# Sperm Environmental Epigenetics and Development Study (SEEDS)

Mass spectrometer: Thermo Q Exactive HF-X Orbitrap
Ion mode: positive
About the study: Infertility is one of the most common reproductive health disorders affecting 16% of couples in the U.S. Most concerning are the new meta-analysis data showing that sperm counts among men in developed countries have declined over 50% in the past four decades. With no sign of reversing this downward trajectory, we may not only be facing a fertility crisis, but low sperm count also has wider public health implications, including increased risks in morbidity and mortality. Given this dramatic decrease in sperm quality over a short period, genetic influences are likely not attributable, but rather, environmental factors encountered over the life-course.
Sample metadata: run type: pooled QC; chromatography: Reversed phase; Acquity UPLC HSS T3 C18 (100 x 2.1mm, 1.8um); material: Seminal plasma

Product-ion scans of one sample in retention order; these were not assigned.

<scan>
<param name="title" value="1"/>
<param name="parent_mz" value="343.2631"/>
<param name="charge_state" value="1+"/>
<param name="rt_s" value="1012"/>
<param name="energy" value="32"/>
<mz>343.267 311.236 173.132 161.134 145.101 131.086 121.101 119.085 107.085 81.070</mz>
<height>100 19 12 12 12 11 11 10 10 10</height>
</scan>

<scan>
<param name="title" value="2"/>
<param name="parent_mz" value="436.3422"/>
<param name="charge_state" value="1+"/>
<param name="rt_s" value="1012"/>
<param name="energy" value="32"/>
<mz>427.802 427.302 426.800 262.252 259.002 185.077 184.074 149.023 125.000 86.097</mz>
<height>4 23 46 9 14 7 100 5 6 15</height>
</scan>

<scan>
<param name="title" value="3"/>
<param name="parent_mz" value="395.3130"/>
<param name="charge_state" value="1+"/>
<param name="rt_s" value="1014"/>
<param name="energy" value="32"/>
<mz>395.312</mz>
<height>100</height>
</scan>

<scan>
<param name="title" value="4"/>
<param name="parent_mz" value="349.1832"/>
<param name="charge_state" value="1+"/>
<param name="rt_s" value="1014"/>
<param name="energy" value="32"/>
<mz>349.184 320.951 302.947 302.765 272.982 218.890 216.875 216.059 200.878 139.015</mz>
<height>100 3 3 1 7 2 2 1 1 2</height>
</scan>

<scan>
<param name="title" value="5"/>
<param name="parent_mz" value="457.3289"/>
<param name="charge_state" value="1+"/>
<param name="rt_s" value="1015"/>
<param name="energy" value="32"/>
<mz>457.332 346.881 166.097</mz>
<height>100 1 1</height>
</scan>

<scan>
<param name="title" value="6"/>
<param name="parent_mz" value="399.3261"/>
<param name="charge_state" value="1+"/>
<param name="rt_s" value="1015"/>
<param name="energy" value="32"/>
<mz>353.323 284.298 282.279 159.119 116.072 95.086 81.070 79.070 69.070 57.070</mz>
<height>42 38 60 35 100 46 56 33 36 33</height>
</scan>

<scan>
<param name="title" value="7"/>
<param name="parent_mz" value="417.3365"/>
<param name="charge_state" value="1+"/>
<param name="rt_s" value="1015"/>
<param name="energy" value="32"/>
<mz>399.328 268.208 97.102 95.085</mz>
<height>100 42 53 48</height>
</scan>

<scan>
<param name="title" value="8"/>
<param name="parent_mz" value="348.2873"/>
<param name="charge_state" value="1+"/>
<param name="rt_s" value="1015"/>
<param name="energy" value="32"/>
<mz>348.288 320.955 302.949 272.984 139.015 87.077 87.065</mz>
<height>100 1 1 2 1 1 1</height>
</scan>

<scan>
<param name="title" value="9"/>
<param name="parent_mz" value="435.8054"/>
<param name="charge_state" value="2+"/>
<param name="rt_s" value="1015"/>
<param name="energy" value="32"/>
<mz>435.807 427.301 426.800 426.305 318.175 262.254 259.001 251.123 184.074 86.097</mz>
<height>11 16 41 11 5 7 8 5 100 11</height>
</scan>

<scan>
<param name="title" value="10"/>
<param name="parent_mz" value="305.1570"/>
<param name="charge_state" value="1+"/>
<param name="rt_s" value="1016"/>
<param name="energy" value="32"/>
<mz>305.158 290.961 234.900 220.884 219.875 218.868 203.880 202.874 201.866 67.935</mz>
<height>100 8 6 35 9 26 7 21 9 7</height>
</scan>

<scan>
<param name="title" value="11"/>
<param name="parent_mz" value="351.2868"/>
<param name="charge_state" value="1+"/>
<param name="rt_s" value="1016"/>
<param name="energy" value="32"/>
<mz>351.287 322.956 304.942 274.980 220.884 219.871 218.868 203.878 202.873 201.863</mz>
<height>66 100 70 15 66 17 62 17 71 13</height>
</scan>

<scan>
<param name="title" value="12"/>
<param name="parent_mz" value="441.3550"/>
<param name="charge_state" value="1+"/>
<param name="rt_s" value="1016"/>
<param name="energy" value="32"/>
<mz>425.302 395.427 315.160 199.212 184.071 171.007 95.084 54.081</mz>
<height>28 23 100 18 37 20 16 18</height>
</scan>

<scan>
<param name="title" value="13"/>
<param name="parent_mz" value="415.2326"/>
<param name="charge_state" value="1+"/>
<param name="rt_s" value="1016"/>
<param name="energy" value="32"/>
<mz>397.311 396.365 189.114 145.101 125.096 97.101 95.086 91.054 80.948 55.055</mz>
<height>56 45 39 36 100 92 66 87 39 33</height>
</scan>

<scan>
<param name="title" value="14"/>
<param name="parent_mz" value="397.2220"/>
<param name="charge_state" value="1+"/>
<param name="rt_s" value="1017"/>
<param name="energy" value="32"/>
<mz>279.182 173.131 125.097 80.948 57.070</mz>
<height>49 62 58 100 63</height>
</scan>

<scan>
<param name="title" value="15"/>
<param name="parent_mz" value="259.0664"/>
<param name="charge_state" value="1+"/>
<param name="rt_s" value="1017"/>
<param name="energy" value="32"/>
<mz>245.051 227.049 219.876 218.866 215.040 201.866 201.027 197.030 185.030 167.019</mz>
<height>98 8 13 12 100 5 8 14 30 14</height>
</scan>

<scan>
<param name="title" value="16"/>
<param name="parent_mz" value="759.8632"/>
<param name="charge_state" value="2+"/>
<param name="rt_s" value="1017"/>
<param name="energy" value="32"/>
<mz>757.873 600.885 599.893 598.892 584.899 439.914 405.877 185.077 184.074 125.000</mz>
<height>7 4 10 27 3 10 3 7 100 5</height>
</scan>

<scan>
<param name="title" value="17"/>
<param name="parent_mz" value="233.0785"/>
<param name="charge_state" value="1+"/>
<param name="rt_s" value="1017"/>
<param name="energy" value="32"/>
<mz>219.024 201.074 201.011 189.009 188.005 144.101 143.070 124.970 106.959 104.963</mz>
<height>32 44 38 29 38 30 26 70 100 45</height>
</scan>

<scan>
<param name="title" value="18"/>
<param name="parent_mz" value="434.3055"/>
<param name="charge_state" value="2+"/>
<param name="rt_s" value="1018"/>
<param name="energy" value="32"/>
<mz>425.802 425.301 424.800 262.253 256.004 250.617 237.079 184.073 86.096 80.948</mz>
<height>41 100 14 18 28 6 8 30 7 5</height>
</scan>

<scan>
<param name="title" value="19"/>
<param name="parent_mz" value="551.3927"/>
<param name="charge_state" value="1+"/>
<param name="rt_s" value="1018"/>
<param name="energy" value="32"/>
<mz>551.392 495.268 439.198 327.073 298.347 211.096 137.836 95.086 71.085 57.070</mz>
<height>100 1 1 1 2 1 1 1 1 1</height>
</scan>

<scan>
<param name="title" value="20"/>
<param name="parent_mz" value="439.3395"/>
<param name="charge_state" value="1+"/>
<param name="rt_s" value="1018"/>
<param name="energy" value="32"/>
<mz>439.340 184.074 109.844 80.948</mz>
<height>100 1 1 1</height>
</scan>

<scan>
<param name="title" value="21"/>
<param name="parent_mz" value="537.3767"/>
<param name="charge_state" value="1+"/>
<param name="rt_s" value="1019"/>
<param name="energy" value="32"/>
<mz>302.793 282.717 171.065 104.107 91.056 62.973</mz>
<height>78 60 50 100 48 47</height>
</scan>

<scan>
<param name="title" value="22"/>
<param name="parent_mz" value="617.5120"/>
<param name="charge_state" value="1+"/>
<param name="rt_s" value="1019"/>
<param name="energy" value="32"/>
<mz>617.504 339.249 337.239 302.822 302.748 264.271 250.256</mz>
<height>100 2 4 2 1 2 5</height>
</scan>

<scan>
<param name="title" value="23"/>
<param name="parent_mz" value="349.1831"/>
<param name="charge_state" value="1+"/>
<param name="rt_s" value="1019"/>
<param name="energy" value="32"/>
<mz>349.183 320.954 302.945 302.812 272.983 218.889 216.874 200.879 139.015 80.948</mz>
<height>100 3 2 1 9 2 2 2 2 1</height>
</scan>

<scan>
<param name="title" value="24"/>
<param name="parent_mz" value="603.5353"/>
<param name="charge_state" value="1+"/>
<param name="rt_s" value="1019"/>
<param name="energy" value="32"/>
<mz>603.540 265.252 121.101 109.101 97.101 95.086 83.086 81.070 69.070 67.055</mz>
<height>100 19 23 27 23 45 28 36 33 28</height>
</scan>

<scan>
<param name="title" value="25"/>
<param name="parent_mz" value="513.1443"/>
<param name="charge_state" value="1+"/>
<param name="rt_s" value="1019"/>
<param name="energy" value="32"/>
<mz>513.137 481.333 125.097 97.102 95.085 71.916 67.086</mz>
<height>100 17 29 22 17 14 15</height>
</scan>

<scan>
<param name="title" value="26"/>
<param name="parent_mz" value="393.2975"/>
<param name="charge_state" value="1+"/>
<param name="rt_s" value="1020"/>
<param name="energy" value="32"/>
<mz>393.301 281.175 149.062</mz>
<height>100 3 1</height>
</scan>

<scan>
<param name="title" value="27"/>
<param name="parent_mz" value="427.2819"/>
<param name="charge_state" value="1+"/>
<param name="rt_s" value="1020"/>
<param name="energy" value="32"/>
<mz>315.154 301.141 184.073 109.101 66.946</mz>
<height>100 85 82 30 31</height>
</scan>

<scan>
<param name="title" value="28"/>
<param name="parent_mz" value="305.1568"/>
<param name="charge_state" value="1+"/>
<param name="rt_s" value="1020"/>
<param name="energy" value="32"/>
<mz>305.158 290.962 234.899 220.884 219.875 218.868 203.880 202.873 201.866 67.935</mz>
<height>100 9 5 35 9 27 6 22 8 7</height>
</scan>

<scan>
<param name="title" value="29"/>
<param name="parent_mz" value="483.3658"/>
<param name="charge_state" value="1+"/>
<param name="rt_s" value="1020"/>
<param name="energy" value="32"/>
<mz>439.355 329.244 125.095 97.101</mz>
<height>66 100 67 59</height>
</scan>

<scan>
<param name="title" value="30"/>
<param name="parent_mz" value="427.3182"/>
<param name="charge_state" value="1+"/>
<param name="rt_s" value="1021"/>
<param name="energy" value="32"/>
<mz>331.198 315.153 302.761 301.140 261.752 184.072 171.002</mz>
<height>22 69 27 100 22 52 32</height>
</scan>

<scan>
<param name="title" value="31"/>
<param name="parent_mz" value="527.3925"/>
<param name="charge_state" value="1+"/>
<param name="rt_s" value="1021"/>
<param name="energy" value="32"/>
<mz>527.398 495.275 416.879 307.822 163.111 80.948 76.944</mz>
<height>100 7 6 7 7 7 6</height>
</scan>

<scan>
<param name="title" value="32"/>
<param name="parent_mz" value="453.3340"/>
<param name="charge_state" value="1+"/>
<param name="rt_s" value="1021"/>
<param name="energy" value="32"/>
<mz>453.340 440.205 421.238 359.165 258.773 187.040 184.075 95.085 86.097</mz>
<height>100 3 4 5 2 3 4 2 3</height>
</scan>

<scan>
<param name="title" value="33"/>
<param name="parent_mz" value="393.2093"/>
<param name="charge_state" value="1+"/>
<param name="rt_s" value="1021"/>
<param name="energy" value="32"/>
<mz>393.204 379.280 281.174 270.275 266.980</mz>
<height>100 4 3 2 2</height>
</scan>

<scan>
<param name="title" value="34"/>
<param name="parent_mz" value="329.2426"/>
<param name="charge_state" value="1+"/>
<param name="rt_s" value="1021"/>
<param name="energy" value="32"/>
<mz>329.243 300.944 294.957 282.938 276.946 176.990 174.993 144.996 98.984 84.938</mz>
<height>100 1 1 2 1 1 3 2 15 1</height>
</scan>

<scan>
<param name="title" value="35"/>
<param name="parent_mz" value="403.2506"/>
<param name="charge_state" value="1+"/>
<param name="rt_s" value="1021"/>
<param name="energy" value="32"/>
<mz>375.217 371.226 361.280 357.209 355.191 343.270 339.198 337.182 335.167 333.154</mz>
<height>12 9 4 100 5 5 63 25 17 4</height>
</scan>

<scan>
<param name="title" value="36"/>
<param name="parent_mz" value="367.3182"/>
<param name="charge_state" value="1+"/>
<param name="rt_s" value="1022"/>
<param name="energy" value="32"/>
<mz>338.933 335.175 320.927 239.172 220.872 112.859 95.086 92.008</mz>
<height>100 84 30 24 36 21 32 24</height>
</scan>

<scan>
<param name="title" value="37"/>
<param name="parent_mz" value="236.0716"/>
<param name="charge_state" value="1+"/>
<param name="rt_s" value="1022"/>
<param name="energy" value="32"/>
<mz>207.967 176.022 174.006 130.943 127.969 125.973 108.959 107.962 83.930 51.940</mz>
<height>44 46 100 43 22 32 34 98 35 24</height>
</scan>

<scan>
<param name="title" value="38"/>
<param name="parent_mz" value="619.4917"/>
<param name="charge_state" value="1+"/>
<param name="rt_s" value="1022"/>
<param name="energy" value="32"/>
<mz>619.495 551.513 340.248 339.342 339.251 337.239</mz>
<height>100 2 2 4 63 2</height>
</scan>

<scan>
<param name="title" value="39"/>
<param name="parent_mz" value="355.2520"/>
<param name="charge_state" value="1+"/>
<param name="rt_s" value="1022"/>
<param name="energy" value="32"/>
<mz>341.235 323.230 285.013 235.080 91.057 80.948 73.047</mz>
<height>100 61 19 7 12 8 19</height>
</scan>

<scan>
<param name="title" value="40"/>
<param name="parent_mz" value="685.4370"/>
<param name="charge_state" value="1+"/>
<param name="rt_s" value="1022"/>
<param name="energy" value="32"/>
<mz>685.434 185.077 184.074 125.000 86.096 71.028 60.081</mz>
<height>100 6 30 2 3 1 1</height>
</scan>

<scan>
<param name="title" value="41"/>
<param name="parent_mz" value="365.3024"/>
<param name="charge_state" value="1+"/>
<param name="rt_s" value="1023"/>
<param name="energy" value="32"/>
<mz>365.303 337.933 336.931 318.920 230.867 220.883 219.870 218.868 202.873 80.948</mz>
<height>100 7 44 9 3 11 4 28 13 3</height>
</scan>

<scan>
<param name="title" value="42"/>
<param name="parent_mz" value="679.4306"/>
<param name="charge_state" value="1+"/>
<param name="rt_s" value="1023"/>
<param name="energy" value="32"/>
<mz>567.305 511.243 455.180 399.118 343.055 341.182 340.182 305.074 249.015 57.070</mz>
<height>13 100 29 23 26 3 10 4 3 9</height>
</scan>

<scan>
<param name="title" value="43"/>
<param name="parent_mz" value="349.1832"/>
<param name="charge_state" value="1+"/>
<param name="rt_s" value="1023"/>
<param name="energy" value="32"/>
<mz>349.183 320.962 302.946 302.766 272.983 218.889 217.883 216.874 200.878 139.015</mz>
<height>100 4 3 1 7 2 1 2 2 2</height>
</scan>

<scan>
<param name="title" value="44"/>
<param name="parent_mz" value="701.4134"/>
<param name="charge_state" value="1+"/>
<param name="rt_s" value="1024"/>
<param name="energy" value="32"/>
<mz>701.413 363.185 361.171 360.171 359.164 189.007 185.010 184.074 80.948 77.929</mz>
<height>100 3 4 5 4 2 2 4 9 3</height>
</scan>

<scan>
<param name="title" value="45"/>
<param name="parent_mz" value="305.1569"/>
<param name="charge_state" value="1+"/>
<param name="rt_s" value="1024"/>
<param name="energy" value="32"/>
<mz>305.158 290.963 234.899 220.884 219.875 218.868 203.880 202.873 201.865 67.935</mz>
<height>100 9 6 35 10 27 7 21 9 8</height>
</scan>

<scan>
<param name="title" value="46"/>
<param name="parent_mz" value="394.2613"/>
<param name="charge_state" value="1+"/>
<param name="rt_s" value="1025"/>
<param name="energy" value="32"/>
<mz>394.261 296.152 198.043 188.022 184.028 174.006 172.027 170.011 158.011 155.995</mz>
<height>92 31 61 75 100 80 37 92 60 38</height>
</scan>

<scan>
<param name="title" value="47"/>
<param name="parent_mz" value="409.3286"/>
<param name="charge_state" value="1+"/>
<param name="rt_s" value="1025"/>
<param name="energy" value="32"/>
<mz>409.329 409.072</mz>
<height>100 1</height>
</scan>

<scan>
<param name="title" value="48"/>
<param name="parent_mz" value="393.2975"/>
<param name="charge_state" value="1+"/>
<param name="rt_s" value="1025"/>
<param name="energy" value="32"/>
<mz>281.172 266.981 202.036 198.041 188.021 184.026 174.006 170.011 158.012 99.063</mz>
<height>48 37 41 68 80 100 76 86 47 38</height>
</scan>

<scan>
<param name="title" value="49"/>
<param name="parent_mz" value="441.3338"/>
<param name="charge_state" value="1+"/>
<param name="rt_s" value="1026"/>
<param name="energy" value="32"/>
<mz>441.329 413.271 395.264 367.232 315.157</mz>
<height>100 1 1 1 2</height>
</scan>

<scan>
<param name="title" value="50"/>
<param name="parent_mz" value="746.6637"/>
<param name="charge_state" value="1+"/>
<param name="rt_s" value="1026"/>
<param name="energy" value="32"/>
<mz>450.396 409.329 360.321 184.073 156.983 124.999 86.096</mz>
<height>9 68 33 100 8 7 11</height>
</scan>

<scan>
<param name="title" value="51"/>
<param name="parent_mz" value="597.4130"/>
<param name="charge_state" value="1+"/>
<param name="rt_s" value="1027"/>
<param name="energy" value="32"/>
<mz>147.934 56.911</mz>
<height>100 85</height>
</scan>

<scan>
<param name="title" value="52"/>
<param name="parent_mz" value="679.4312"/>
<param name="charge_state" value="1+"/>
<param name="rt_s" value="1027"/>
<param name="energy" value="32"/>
<mz>567.304 511.243 455.181 399.118 343.056 340.178 338.166 305.076 249.014 57.070</mz>
<height>14 100 28 21 25 2 4 3 3 6</height>
</scan>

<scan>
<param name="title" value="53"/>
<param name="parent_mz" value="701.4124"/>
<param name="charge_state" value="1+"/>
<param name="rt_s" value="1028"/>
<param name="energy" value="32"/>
<mz>701.412 643.525 375.807 341.303 302.792 184.074 80.948 77.940 77.929 66.035</mz>
<height>100 2 1 1 2 4 8 1 3 1</height>
</scan>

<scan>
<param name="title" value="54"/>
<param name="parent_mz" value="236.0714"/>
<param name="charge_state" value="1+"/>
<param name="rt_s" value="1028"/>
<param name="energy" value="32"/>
<mz>207.969 189.957 176.022 174.006 130.944 125.973 108.960 107.962 106.964 83.930</mz>
<height>33 28 44 96 31 41 30 100 19 25</height>
</scan>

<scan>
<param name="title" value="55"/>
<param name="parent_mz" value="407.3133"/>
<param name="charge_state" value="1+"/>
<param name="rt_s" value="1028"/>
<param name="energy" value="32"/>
<mz>361.211 343.200 302.804 300.204 105.076 80.949</mz>
<height>100 97 78 41 39 48</height>
</scan>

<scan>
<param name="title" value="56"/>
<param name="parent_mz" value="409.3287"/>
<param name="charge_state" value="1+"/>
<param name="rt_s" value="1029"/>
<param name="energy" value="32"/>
<mz>335.166 302.786 247.001</mz>
<height>81 100 54</height>
</scan>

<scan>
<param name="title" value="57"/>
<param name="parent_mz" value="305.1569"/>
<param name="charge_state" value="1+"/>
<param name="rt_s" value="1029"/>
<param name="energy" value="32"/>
<mz>305.158 290.962 234.899 220.884 219.875 218.868 203.880 202.873 201.866 67.935</mz>
<height>100 8 6 36 10 28 7 23 9 7</height>
</scan>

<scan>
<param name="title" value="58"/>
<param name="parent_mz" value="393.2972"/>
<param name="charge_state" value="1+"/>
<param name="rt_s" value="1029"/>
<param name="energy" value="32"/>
<mz>393.301 385.809 324.795 302.796 281.169 266.974</mz>
<height>100 2 2 3 3 2</height>
</scan>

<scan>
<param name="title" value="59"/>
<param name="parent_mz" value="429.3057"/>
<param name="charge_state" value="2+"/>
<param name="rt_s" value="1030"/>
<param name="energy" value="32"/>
<mz>420.803 420.306 419.796 359.025 343.397 294.156 256.004 235.356 184.073 86.097</mz>
<height>41 45 77 29 18 21 20 17 100 20</height>
</scan>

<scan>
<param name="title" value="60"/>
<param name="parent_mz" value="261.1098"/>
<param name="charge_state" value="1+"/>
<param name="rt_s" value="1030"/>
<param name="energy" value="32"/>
<mz>247.050 220.880 219.877 218.870 217.039 202.866 67.935</mz>
<height>60 100 31 32 63 28 28</height>
</scan>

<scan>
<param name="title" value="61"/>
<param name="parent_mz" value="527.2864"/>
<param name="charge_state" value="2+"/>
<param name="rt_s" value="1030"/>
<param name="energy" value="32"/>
<mz>658.900 492.481 355.725 264.270 237.991 236.238 180.245 95.905 93.048</mz>
<height>20 28 25 100 23 27 19 22 21</height>
</scan>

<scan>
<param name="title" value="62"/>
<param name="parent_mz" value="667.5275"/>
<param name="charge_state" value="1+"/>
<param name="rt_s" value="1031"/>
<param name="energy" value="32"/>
<mz>667.529 341.307 327.230 325.382 184.074</mz>
<height>100 2 4 2 3</height>
</scan>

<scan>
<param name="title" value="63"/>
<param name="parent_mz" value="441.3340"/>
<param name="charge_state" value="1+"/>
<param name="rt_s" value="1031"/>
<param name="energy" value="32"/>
<mz>315.156 189.015 171.005</mz>
<height>100 9 18</height>
</scan>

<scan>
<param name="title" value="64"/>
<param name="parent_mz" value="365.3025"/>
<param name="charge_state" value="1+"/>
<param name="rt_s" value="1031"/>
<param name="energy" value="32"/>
<mz>365.304 337.931 336.931 318.919 220.883 219.871 218.868 203.877 202.874 184.071</mz>
<height>100 15 87 17 20 9 53 5 26 10</height>
</scan>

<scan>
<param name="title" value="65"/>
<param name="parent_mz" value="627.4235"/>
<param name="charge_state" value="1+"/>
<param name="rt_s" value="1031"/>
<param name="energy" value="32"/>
<mz>627.415 609.421 565.422 457.329 341.302 211.094 161.131 147.116 95.085 81.070</mz>
<height>100 2 42 2 2 45 2 2 3 2</height>
</scan>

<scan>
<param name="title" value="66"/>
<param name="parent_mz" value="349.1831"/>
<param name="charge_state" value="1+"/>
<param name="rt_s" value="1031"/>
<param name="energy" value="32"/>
<mz>349.183 320.961 302.944 302.804 272.982 261.981 218.889 216.873 200.880 139.014</mz>
<height>100 4 3 1 6 1 3 2 2 2</height>
</scan>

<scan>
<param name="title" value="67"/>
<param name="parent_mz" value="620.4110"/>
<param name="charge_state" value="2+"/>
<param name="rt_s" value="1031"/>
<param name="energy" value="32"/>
<mz>1218.814 1217.832 1217.214 620.407 601.601 561.296 354.954 339.246 133.086 89.059</mz>
<height>5 12 1 100 1 1 1 1 1 2</height>
</scan>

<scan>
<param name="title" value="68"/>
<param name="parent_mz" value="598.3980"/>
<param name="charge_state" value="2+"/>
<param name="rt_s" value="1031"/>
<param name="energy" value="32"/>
<mz>1174.789 1173.809 598.400 453.931 439.916 435.924 405.872 149.588 133.086 89.060</mz>
<height>6 13 100 1 2 1 1 1 2 1</height>
</scan>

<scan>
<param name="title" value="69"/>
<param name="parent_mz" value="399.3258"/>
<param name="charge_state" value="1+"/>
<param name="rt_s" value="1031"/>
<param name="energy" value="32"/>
<mz>381.317 353.317 183.006 147.117 109.101 105.034 95.086 81.070 71.086 57.071</mz>
<height>82 100 76 86 51 41 81 68 50 44</height>
</scan>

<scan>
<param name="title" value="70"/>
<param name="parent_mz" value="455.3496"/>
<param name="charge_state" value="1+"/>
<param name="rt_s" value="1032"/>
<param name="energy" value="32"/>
<mz>441.898 423.317 302.782 203.880 86.097 69.069 53.004</mz>
<height>71 75 100 84 53 50 44</height>
</scan>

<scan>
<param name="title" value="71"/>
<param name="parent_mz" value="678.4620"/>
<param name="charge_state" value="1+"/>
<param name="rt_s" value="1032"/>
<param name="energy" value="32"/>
<mz>678.461 416.230 338.165 336.152 240.057 226.039 190.003 186.010 171.993 155.962</mz>
<height>7 7 100 5 9 9 17 8 7 8</height>
</scan>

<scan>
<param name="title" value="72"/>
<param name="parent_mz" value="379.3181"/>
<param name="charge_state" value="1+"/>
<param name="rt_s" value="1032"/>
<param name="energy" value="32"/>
<mz>379.316 347.166 302.797</mz>
<height>100 14 6</height>
</scan>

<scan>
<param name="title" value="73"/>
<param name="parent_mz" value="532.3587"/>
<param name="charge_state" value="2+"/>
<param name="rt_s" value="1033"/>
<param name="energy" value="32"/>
<mz>1042.747 1041.736 1041.321 532.358 483.780 302.784 144.684 133.081 105.033 89.060</mz>
<height>8 15 1 100 1 1 1 1 2 1</height>
</scan>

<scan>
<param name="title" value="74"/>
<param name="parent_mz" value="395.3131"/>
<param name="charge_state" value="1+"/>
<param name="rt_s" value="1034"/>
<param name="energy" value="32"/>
<mz>395.310 304.880 299.269 268.960 220.882 218.869 105.034 71.086</mz>
<height>100 13 13 16 15 23 23 14</height>
</scan>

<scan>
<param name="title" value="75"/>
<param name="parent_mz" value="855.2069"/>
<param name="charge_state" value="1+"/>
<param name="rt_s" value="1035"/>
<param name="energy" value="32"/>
<mz>430.214 302.816 184.073 86.097 73.961</mz>
<height>15 16 100 18 9</height>
</scan>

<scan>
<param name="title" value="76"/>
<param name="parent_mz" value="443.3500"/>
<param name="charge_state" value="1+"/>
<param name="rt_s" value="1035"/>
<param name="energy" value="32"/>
<mz>317.164 316.159 184.074 171.005 90.977</mz>
<height>100 88 48 22 28</height>
</scan>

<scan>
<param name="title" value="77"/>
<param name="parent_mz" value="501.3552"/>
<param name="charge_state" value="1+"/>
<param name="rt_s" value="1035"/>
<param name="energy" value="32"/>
<mz>501.356 441.317 375.324 150.029 149.022 147.042 109.026 108.018 82.945</mz>
<height>100 1 2 1 1 3 2 1 1</height>
</scan>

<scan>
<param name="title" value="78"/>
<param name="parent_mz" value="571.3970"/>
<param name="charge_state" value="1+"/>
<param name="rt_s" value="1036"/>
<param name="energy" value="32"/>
<mz>571.397 80.948</mz>
<height>100 1</height>
</scan>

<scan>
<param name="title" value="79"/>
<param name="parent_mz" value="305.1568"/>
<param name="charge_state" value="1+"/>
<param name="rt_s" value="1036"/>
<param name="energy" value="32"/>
<mz>305.158 290.963 234.900 220.884 219.875 218.868 203.879 202.873 201.866 67.935</mz>
<height>100 11 6 38 10 28 8 25 10 10</height>
</scan>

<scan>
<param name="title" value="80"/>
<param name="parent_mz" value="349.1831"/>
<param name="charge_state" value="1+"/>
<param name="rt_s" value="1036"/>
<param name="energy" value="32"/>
<mz>349.183 320.962 302.946 272.984 218.889 216.872 200.879 139.016 80.948 60.994</mz>
<height>100 4 3 6 3 3 3 2 1 1</height>
</scan>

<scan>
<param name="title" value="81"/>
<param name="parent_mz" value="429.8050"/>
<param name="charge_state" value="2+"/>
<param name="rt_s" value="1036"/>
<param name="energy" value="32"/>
<mz>420.800 360.028 359.027 311.296 184.073 167.057 149.046 91.057 86.096 73.047</mz>
<height>18 26 100 41 66 22 19 19 16 41</height>
</scan>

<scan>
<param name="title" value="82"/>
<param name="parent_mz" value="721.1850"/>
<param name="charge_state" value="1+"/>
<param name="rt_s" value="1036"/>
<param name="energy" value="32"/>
<mz>721.190 628.402 599.435 405.487 213.066 185.075 184.073 146.984 86.096 64.076</mz>
<height>100 4 4 4 4 8 41 4 5 3</height>
</scan>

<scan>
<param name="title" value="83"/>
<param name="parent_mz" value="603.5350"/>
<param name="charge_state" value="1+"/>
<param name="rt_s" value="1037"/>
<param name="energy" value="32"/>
<mz>603.539 109.101 97.102 95.085 85.102 83.086 81.070 71.086 67.055 57.070</mz>
<height>100 25 13 43 13 13 34 17 29 19</height>
</scan>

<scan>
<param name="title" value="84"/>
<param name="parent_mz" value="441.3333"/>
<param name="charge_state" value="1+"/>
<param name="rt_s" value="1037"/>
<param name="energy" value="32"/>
<mz>315.158 171.005</mz>
<height>100 20</height>
</scan>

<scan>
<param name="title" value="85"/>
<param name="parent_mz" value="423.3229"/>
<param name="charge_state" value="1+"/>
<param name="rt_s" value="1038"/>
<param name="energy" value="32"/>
<mz>391.189 193.026 80.948</mz>
<height>52 28 100</height>
</scan>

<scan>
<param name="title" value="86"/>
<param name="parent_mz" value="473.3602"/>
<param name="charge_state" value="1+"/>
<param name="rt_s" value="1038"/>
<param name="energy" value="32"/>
<mz>473.362 455.350 441.318 208.886 80.948</mz>
<height>100 16 71 2 3</height>
</scan>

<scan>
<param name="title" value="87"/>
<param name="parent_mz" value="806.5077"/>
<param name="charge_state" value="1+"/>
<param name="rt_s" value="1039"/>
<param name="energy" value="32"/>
<mz>806.507 588.338 370.173 241.155 219.175 203.145 184.074 152.007 146.983 86.097</mz>
<height>84 18 63 33 96 12 100 70 14 15</height>
</scan>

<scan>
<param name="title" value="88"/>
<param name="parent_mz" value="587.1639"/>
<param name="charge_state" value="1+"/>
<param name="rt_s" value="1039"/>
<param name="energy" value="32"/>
<mz>587.164 351.360 285.763 264.267 80.948</mz>
<height>100 3 4 6 5</height>
</scan>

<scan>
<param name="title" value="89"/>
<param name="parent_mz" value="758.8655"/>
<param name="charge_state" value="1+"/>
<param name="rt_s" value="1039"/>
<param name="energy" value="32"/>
<mz>439.917 185.075 184.074 125.000 86.096 60.081</mz>
<height>1 2 100 6 10 2</height>
</scan>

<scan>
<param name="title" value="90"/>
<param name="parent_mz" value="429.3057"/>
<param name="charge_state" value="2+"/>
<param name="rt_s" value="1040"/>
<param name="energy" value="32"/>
<mz>421.959 359.032 270.075 235.190 184.074 165.092 80.948 79.577 73.046</mz>
<height>46 78 33 35 70 100 77 39 36</height>
</scan>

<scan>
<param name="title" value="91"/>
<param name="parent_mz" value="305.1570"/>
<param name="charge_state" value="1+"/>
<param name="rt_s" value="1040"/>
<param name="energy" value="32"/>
<mz>305.158 290.962 234.900 220.884 219.875 218.868 203.880 202.874 201.865 67.935</mz>
<height>100 12 6 38 12 31 9 25 10 9</height>
</scan>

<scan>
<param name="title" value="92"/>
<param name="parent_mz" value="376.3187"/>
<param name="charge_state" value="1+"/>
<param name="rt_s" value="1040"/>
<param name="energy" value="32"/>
<mz>376.319 348.406 314.969 296.955 202.874 113.941 94.085 94.074 90.976 80.948</mz>
<height>100 1 1 2 1 1 1 1 2 2</height>
</scan>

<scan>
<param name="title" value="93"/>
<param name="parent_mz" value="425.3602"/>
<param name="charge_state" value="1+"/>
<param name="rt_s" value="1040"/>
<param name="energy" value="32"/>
<mz>425.359 365.195 281.139 173.042 80.948 77.078</mz>
<height>100 10 1 2 2 1</height>
</scan>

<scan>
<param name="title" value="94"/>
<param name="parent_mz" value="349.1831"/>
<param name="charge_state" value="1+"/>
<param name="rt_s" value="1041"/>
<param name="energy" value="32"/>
<mz>349.183 320.962 302.948 302.816 272.982 218.891 216.875 200.878 139.015 80.948</mz>
<height>100 4 3 1 6 4 2 3 2 1</height>
</scan>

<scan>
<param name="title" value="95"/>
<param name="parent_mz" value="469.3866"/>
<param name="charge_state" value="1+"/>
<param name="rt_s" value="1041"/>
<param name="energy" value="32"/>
<mz>469.392 455.889 454.186 378.157 364.140 329.175 223.106 203.884 202.871 80.948</mz>
<height>100 3 8 8 3 3 2 2 3 5</height>
</scan>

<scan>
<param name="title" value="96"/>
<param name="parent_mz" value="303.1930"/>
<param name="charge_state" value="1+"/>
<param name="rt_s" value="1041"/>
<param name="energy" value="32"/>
<mz>275.854 274.907 257.840 256.894 244.893 232.898 218.891 216.874 200.879 199.873</mz>
<height>43 93 31 31 86 28 100 84 65 29</height>
</scan>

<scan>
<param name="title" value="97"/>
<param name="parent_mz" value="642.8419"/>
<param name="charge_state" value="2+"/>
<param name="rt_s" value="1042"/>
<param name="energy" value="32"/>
<mz>520.508 333.025 280.000 279.002 264.269 204.087 186.076 144.066 138.055 126.055</mz>
<height>18 15 25 24 100 50 34 25 29 38</height>
</scan>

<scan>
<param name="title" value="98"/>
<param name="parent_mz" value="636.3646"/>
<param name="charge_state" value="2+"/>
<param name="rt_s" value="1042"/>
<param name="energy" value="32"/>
<mz>1250.732 1249.728 885.611 884.609 723.554 722.557 636.364 388.123 365.104 226.068</mz>
<height>32 56 9 22 2 8 100 6 3 3</height>
</scan>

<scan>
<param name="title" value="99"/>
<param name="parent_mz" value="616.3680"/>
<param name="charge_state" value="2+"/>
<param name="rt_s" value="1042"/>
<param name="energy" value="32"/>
<mz>731.240 730.238 712.228 616.365 388.121 347.095 282.279 265.272 264.268 226.069</mz>
<height>8 39 26 14 16 7 6 12 100 8</height>
</scan>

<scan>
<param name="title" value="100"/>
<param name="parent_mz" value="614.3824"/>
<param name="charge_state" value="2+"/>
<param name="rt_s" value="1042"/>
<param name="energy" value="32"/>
<mz>844.611 520.509 265.271 264.268 204.087 186.076 168.066 144.065 138.055 126.055</mz>
<height>12 23 11 100 33 23 17 16 48 36</height>
</scan>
